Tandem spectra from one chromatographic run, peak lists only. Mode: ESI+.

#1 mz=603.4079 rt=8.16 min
81.031 [350], 87.043 [382], 99.088 [220], 157.095 [311], 158.964 [350], 200.950 [337], 206.137 [259], 226.956 [305], 293.218 [240], 362.920 [272], 510.227 [298], 582.919 [246], 600.921 [350], 603.411 [9999]

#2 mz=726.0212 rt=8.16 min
87.044 [6068], 117.091 [7499], 175.135 [3750], 184.884 [4375], 186.121 [3034], 243.844 [2767], 245.180 [2945], 302.712 [3659], 593.525 [3034], 654.018 [3212], 657.149 [2945], 705.966 [2945], 723.606 [9999], 724.500 [5087]

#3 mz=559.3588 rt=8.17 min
148.937 [5116], 157.121 [5116], 158.963 [9999], 203.131 [2614], 206.137 [3752], 226.956 [4433], 258.167 [2956], 352.868 [3979], 354.901 [2614], 404.901 [2956], 406.772 [2614], 536.361 [2956], 539.400 [2841], 557.387 [2841]

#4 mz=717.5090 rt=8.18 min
81.032 [2005], 117.091 [9999], 175.133 [3008], 186.122 [4653], 215.143 [5165], 226.942 [2339], 233.178 [2905], 244.165 [4113], 331.228 [1080], 360.253 [1208], 447.305 [1182], 448.733 [1157], 575.506 [1388], 717.517 [1645]

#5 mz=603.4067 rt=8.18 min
99.080 [761], 128.955 [407], 200.947 [250], 270.976 [292], 309.234 [240], 322.866 [261], 337.108 [323], 378.831 [271], 396.884 [281], 424.842 [250], 466.224 [261], 537.822 [261], 601.537 [240], 603.412 [9999]

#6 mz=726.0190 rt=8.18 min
117.091 [7919], 175.135 [6176], 204.163 [2751], 233.175 [2617], 252.874 [2551], 270.709 [2281], 273.193 [5502], 277.838 [2416], 389.247 [3623], 429.279 [2954], 717.534 [2885], 722.580 [3222], 723.608 [3088], 726.028 [9999]

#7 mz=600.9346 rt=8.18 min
87.041 [5473], 157.119 [9433], 158.964 [9433], 200.952 [5849], 206.136 [5283], 226.953 [9999], 260.111 [9242], 331.207 [7734], 352.807 [6601], 360.787 [5473], 486.755 [5659], 557.867 [5092], 582.389 [6039], 598.882 [4904]

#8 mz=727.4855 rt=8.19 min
117.091 [3320], 157.124 [2052], 175.133 [2276], 186.122 [3693], 215.150 [3991], 226.950 [1940], 337.102 [2761], 487.319 [1977], 685.438 [2239], 717.501 [2164], 725.020 [3620], 725.507 [2462], 725.828 [1940], 727.490 [9999]

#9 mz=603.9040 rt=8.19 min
186.910 [1498], 200.108 [749], 215.162 [1326], 226.951 [1095], 268.950 [1268], 337.119 [835], 337.849 [980], 410.849 [1556], 431.068 [951], 572.405 [865], 600.769 [893], 601.448 [865], 602.397 [720], 603.913 [9999]

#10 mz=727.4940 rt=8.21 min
117.089 [2494], 175.126 [1698], 215.141 [1538], 218.919 [981], 226.948 [3130], 244.172 [1698], 302.204 [1300], 313.202 [1167], 447.290 [1088], 664.304 [981], 717.507 [1459], 724.579 [981], 725.514 [4057], 727.491 [9999]

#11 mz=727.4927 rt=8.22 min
90.973 [690], 115.075 [635], 117.091 [882], 167.100 [565], 175.132 [1076], 186.132 [552], 226.946 [524], 244.161 [828], 291.205 [607], 524.831 [1103], 717.524 [565], 725.019 [676], 725.503 [621], 727.496 [9999]

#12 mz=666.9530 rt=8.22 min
87.044 [7162], 158.964 [3857], 200.950 [3071], 203.126 [2912], 204.922 [3071], 226.954 [9999], 337.102 [3857], 338.107 [2834], 346.785 [4172], 362.924 [2993], 609.408 [2834], 645.683 [3149], 664.576 [3779], 666.956 [3308]

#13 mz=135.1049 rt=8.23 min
95.050 [1041], 117.961 [1272], 118.067 [1676], 135.103 [9999]

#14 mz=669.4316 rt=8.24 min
81.031 [275], 87.043 [455], 200.122 [415], 226.950 [180], 229.139 [343], 261.167 [343], 362.925 [221], 633.904 [194], 646.425 [352], 647.437 [225], 656.660 [185], 666.956 [1077], 667.446 [604], 669.431 [9999]

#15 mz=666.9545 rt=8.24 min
87.022 [1783], 87.045 [6196], 200.119 [2113], 216.925 [2676], 229.148 [3474], 258.161 [1925], 362.925 [1925], 523.490 [1831], 524.458 [2534], 646.426 [2863], 647.430 [2347], 663.556 [3144], 664.507 [2019], 666.952 [9999]

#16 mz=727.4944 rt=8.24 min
90.976 [892], 108.082 [811], 184.887 [771], 200.951 [933], 215.149 [1095], 226.954 [1116], 329.190 [771], 360.779 [751], 420.886 [872], 592.827 [973], 693.211 [953], 725.143 [953], 725.827 [1400], 727.494 [9999]

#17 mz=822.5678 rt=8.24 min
158.964 [1299], 184.896 [1721], 226.952 [3376], 244.866 [1071], 262.258 [1493], 267.907 [1266], 331.209 [1071], 438.807 [1136], 447.938 [1104], 515.895 [1623], 583.385 [1104], 629.590 [1299], 679.451 [1590], 822.571 [9999]

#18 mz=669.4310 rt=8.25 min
87.044 [853], 145.083 [173], 200.119 [229], 200.954 [187], 226.952 [201], 229.142 [441], 365.142 [180], 646.423 [212], 646.932 [215], 666.718 [219], 666.953 [888], 667.327 [215], 667.455 [770], 669.431 [9999]

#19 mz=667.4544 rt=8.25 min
83.986 [1387], 87.044 [5546], 226.946 [1970], 229.142 [1277], 241.105 [1642], 258.160 [2300], 284.164 [1935], 287.183 [1861], 523.487 [2263], 591.364 [1313], 646.434 [4563], 657.463 [1496], 664.452 [1313], 667.450 [9999]

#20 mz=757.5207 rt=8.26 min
157.101 [952], 175.131 [1428], 200.953 [1280], 206.136 [863], 224.009 [982], 226.951 [3365], 227.226 [923], 287.286 [863], 346.786 [1756], 365.138 [1220], 420.884 [1012], 421.895 [1071], 618.736 [982], 757.523 [9999]

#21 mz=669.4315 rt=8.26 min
81.031 [261], 87.043 [295], 99.080 [151], 200.953 [105], 203.132 [136], 226.955 [258], 229.145 [209], 261.167 [171], 337.103 [122], 646.431 [283], 646.936 [185], 666.951 [1399], 667.459 [1089], 669.429 [9999]

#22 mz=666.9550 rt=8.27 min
87.045 [6474], 99.080 [2732], 158.965 [2600], 200.119 [2379], 203.129 [2995], 241.104 [2158], 284.714 [2291], 341.215 [2644], 646.431 [2600], 663.472 [3657], 663.547 [4670], 664.480 [4008], 664.552 [3215], 666.951 [9999]

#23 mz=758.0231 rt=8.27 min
117.091 [1213], 158.963 [1015], 184.079 [792], 216.924 [1164], 226.945 [1485], 330.819 [891], 420.883 [1139], 487.325 [965], 678.631 [842], 736.212 [990], 755.043 [1757], 755.557 [1263], 756.491 [1386], 758.024 [9999]

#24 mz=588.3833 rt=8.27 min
120.004 [641], 157.119 [516], 184.892 [587], 218.929 [605], 235.159 [551], 243.936 [605], 273.208 [641], 318.919 [534], 454.820 [641], 469.313 [587], 565.894 [1477], 585.382 [587], 586.409 [836], 588.383 [9999]

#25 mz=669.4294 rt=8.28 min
87.043 [591], 200.117 [180], 203.124 [187], 226.961 [233], 264.178 [137], 337.100 [178], 378.914 [101], 646.440 [106], 666.452 [115], 666.712 [134], 666.955 [932], 667.451 [459], 667.783 [108], 669.430 [9999]

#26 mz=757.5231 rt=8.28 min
117.092 [296], 158.960 [302], 215.143 [379], 226.950 [450], 286.841 [238], 365.138 [1164], 366.153 [225], 388.824 [212], 414.281 [219], 429.285 [231], 754.855 [334], 755.040 [514], 755.528 [360], 757.520 [9999]

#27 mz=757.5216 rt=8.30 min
117.090 [450], 184.888 [354], 216.920 [175], 226.948 [165], 233.177 [271], 365.134 [1255], 366.149 [202], 371.238 [198], 559.355 [170], 727.993 [308], 755.053 [579], 755.540 [593], 755.993 [230], 757.519 [9999]

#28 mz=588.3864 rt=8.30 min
87.044 [580], 139.148 [644], 140.068 [515], 157.122 [1063], 184.887 [660], 186.916 [596], 293.208 [805], 295.189 [773], 320.863 [596], 423.138 [564], 475.235 [531], 567.002 [596], 567.360 [531], 588.387 [9999]

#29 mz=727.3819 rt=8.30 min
87.043 [530], 117.090 [1012], 132.989 [547], 184.889 [1110], 264.257 [756], 291.207 [595], 337.103 [9999], 338.106 [1543], 365.139 [981], 586.512 [514], 592.809 [964], 685.440 [611], 724.511 [579], 725.471 [804]

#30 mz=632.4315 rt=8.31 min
81.059 [506], 128.951 [405], 177.123 [380], 226.952 [2088], 233.078 [456], 245.996 [392], 294.947 [456], 296.908 [405], 362.927 [1961], 430.910 [1000], 442.341 [405], 533.814 [392], 630.450 [924], 632.435 [9999]

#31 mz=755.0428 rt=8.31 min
101.095 [2697], 117.091 [7304], 134.996 [2368], 175.133 [3552], 226.952 [3288], 233.175 [7304], 244.167 [2895], 271.150 [3552], 273.190 [4472], 365.136 [5131], 747.530 [2829], 751.498 [3156], 753.060 [2434], 755.045 [9999]

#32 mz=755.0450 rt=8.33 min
117.088 [1940], 226.952 [2586], 272.156 [1642], 302.207 [2090], 365.138 [1741], 388.251 [1642], 389.765 [1642], 397.389 [1891], 503.317 [1691], 540.874 [1642], 600.843 [1741], 746.535 [2984], 749.967 [2139], 755.047 [9999]

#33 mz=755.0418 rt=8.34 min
158.957 [1577], 175.133 [2768], 186.129 [2885], 233.177 [1615], 282.823 [1500], 302.210 [1961], 487.330 [1769], 488.340 [1692], 627.140 [1461], 708.776 [1500], 730.027 [1577], 746.537 [1654], 747.524 [1538], 755.042 [9999]

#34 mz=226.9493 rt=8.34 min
90.976 [9999], 130.082 [666], 137.986 [427], 151.012 [773], 158.962 [2666], 161.969 [1306], 162.971 [640], 202.999 [693]

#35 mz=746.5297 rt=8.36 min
81.031 [2047], 87.044 [1967], 99.080 [2637], 115.073 [3344], 117.090 [9132], 175.135 [5783], 186.124 [4958], 215.145 [5235], 226.947 [2401], 233.170 [4684], 429.286 [1967], 743.557 [2559], 744.488 [4722], 744.845 [9999]

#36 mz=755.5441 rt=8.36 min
101.091 [5155], 117.090 [9999], 158.963 [6558], 226.950 [7811], 351.723 [5155], 371.225 [5623], 389.251 [6558], 438.192 [5935], 629.779 [5311], 677.918 [5311], 712.973 [5311], 751.087 [6247], 753.055 [5467], 753.639 [9682]

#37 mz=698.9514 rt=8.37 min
87.043 [1310], 226.951 [2540], 233.061 [830], 311.290 [766], 417.228 [591], 430.909 [1038], 631.470 [942], 661.438 [655], 695.578 [1246], 695.971 [2108], 696.463 [1166], 696.521 [719], 696.982 [814], 698.955 [9999]

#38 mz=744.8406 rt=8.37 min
117.091 [4341], 175.130 [3107], 184.885 [2101], 186.123 [2374], 215.142 [3152], 226.948 [4748], 233.177 [6168], 244.166 [2329], 291.214 [2101], 320.855 [2831], 346.783 [2010], 734.375 [1964], 742.993 [1964], 744.845 [9999]

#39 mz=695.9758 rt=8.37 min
87.044 [9413], 145.087 [6220], 200.130 [3613], 203.102 [2773], 213.117 [3781], 216.923 [3696], 226.953 [8236], 319.226 [2688], 422.891 [2942], 615.321 [2688], 675.444 [3950], 675.949 [9999], 693.493 [4958], 695.980 [5795]

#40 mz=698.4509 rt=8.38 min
87.045 [361], 158.963 [355], 184.891 [350], 200.124 [321], 226.950 [1055], 258.164 [254], 287.793 [288], 430.918 [474], 631.471 [327], 676.447 [474], 695.728 [384], 695.977 [1252], 696.469 [936], 698.451 [9999]

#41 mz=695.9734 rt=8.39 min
87.044 [5786], 158.963 [1794], 184.891 [1611], 203.127 [1904], 204.121 [1355], 216.921 [1758], 226.948 [3296], 420.879 [1904], 422.886 [1465], 586.836 [1465], 631.470 [2673], 675.951 [2197], 692.455 [1794], 695.978 [9999]

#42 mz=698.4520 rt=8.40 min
87.043 [630], 200.118 [226], 203.134 [122], 226.948 [234], 229.138 [116], 261.169 [128], 337.105 [215], 675.449 [201], 675.939 [116], 695.597 [147], 695.981 [954], 696.479 [859], 696.670 [126], 698.453 [9999]

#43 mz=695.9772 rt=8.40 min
87.042 [2815], 203.127 [1490], 216.921 [3608], 233.077 [1490], 233.171 [1987], 258.160 [2318], 271.145 [1556], 362.926 [1556], 420.880 [1987], 619.503 [1523], 675.451 [2815], 692.458 [1953], 693.491 [2053], 695.977 [9999]

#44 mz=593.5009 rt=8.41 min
135.103 [3969], 140.963 [5239], 182.888 [4288], 184.885 [9999], 186.886 [4288], 249.159 [8095], 287.834 [3810], 322.259 [4445], 346.799 [4763], 384.063 [3969], 456.781 [4288], 482.766 [4126], 590.884 [4602], 591.373 [5078]

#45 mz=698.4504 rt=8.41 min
87.045 [460], 200.121 [453], 226.951 [226], 258.155 [135], 319.212 [122], 430.912 [168], 631.473 [142], 675.449 [339], 675.951 [130], 676.457 [122], 695.581 [181], 695.973 [1534], 696.474 [664], 698.452 [9999]

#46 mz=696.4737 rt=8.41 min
87.044 [9999], 128.951 [2397], 200.124 [1609], 203.122 [2461], 226.950 [2903], 229.142 [2808], 313.221 [1672], 327.272 [1452], 337.103 [1578], 631.459 [1514], 675.447 [3282], 675.940 [3755], 694.013 [1829], 696.474 [7035]

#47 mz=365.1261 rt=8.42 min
90.976 [7867], 105.881 [1466], 151.113 [1400], 158.917 [1599], 158.967 [5999], 173.007 [1400], 184.892 [4000], 185.885 [1599], 226.914 [1866], 226.952 [9999], 227.033 [1933], 249.059 [2201], 267.210 [1666], 363.179 [2266]

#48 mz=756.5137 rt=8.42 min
157.121 [553], 175.131 [737], 190.891 [799], 226.950 [1705], 243.160 [568], 244.168 [553], 273.198 [1213], 352.795 [538], 754.028 [1075], 754.224 [553], 754.499 [584], 754.549 [1167], 755.011 [952], 756.510 [9999]

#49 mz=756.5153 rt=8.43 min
184.889 [621], 198.998 [681], 226.952 [1603], 243.960 [762], 265.965 [801], 291.221 [962], 347.123 [641], 393.233 [641], 447.343 [681], 591.185 [862], 610.535 [1042], 753.438 [1182], 754.182 [1182], 756.511 [9999]

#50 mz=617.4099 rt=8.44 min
99.080 [485], 101.099 [259], 157.122 [665], 237.051 [266], 309.278 [279], 311.935 [306], 352.888 [279], 492.668 [272], 518.208 [253], 594.900 [339], 614.932 [1169], 615.432 [857], 615.568 [379], 617.408 [9999]

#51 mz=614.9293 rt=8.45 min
90.977 [3200], 157.122 [3000], 165.122 [2534], 226.944 [2400], 276.141 [2534], 399.250 [2800], 458.702 [2134], 594.703 [2134], 596.395 [2534], 611.393 [9599], 611.893 [9999], 612.352 [2467], 613.404 [3933], 614.933 [5331]

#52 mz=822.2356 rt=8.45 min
184.886 [1469], 222.974 [816], 226.953 [2004], 329.197 [979], 383.929 [862], 469.335 [909], 494.289 [862], 583.394 [839], 786.553 [1585], 787.047 [862], 795.544 [1002], 818.349 [1142], 820.594 [1911], 822.232 [9999]

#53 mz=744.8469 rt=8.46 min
115.073 [3059], 117.091 [4446], 216.923 [1779], 226.948 [3095], 244.175 [1210], 319.216 [1459], 336.938 [2170], 725.152 [1281], 741.485 [1779], 742.495 [7717], 742.831 [1245], 743.000 [6190], 743.202 [2348], 744.851 [9999]

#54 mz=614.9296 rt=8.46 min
157.123 [2383], 206.138 [3737], 226.952 [3879], 242.854 [1495], 337.106 [1728], 395.658 [1589], 548.894 [1728], 582.381 [1682], 595.399 [3130], 611.338 [1728], 611.393 [9999], 612.395 [6450], 613.408 [1589], 614.936 [1869]

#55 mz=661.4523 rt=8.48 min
87.046 [609], 90.978 [398], 184.892 [1019], 206.141 [447], 254.740 [410], 264.181 [609], 291.211 [398], 320.863 [646], 337.121 [472], 456.841 [422], 513.005 [534], 524.824 [497], 659.467 [671], 661.451 [9999]

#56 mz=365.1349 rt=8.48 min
80.948 [161], 90.976 [1141], 149.030 [221], 149.054 [131], 158.965 [675], 162.905 [131], 226.950 [776], 227.955 [239], 252.872 [119], 362.232 [131], 363.153 [251], 363.191 [173], 363.247 [663], 365.135 [9999]

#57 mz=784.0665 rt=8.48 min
117.089 [3945], 158.961 [3730], 166.126 [2541], 175.132 [2433], 184.889 [4755], 200.953 [2920], 226.948 [2810], 252.875 [2270], 331.231 [2973], 446.789 [2486], 650.771 [3027], 780.008 [2054], 781.564 [2541], 784.067 [9999]

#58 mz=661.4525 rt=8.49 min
81.032 [234], 99.080 [245], 226.950 [632], 307.953 [201], 309.290 [289], 456.840 [212], 521.915 [196], 524.821 [599], 525.814 [218], 548.157 [240], 589.555 [250], 658.973 [343], 659.494 [621], 661.454 [9999]

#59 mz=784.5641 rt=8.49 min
117.091 [2984], 184.888 [3954], 208.214 [3132], 244.136 [3058], 344.803 [2461], 418.295 [3209], 507.674 [2686], 549.855 [2984], 592.883 [2461], 661.452 [3880], 716.453 [4849], 764.199 [2537], 782.094 [2461], 784.569 [9999]

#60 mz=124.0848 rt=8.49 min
83.056 [429], 96.079 [286], 124.086 [9999]

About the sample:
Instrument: maXis
Run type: blank
Dataset: Danone fermentation study
MassIVE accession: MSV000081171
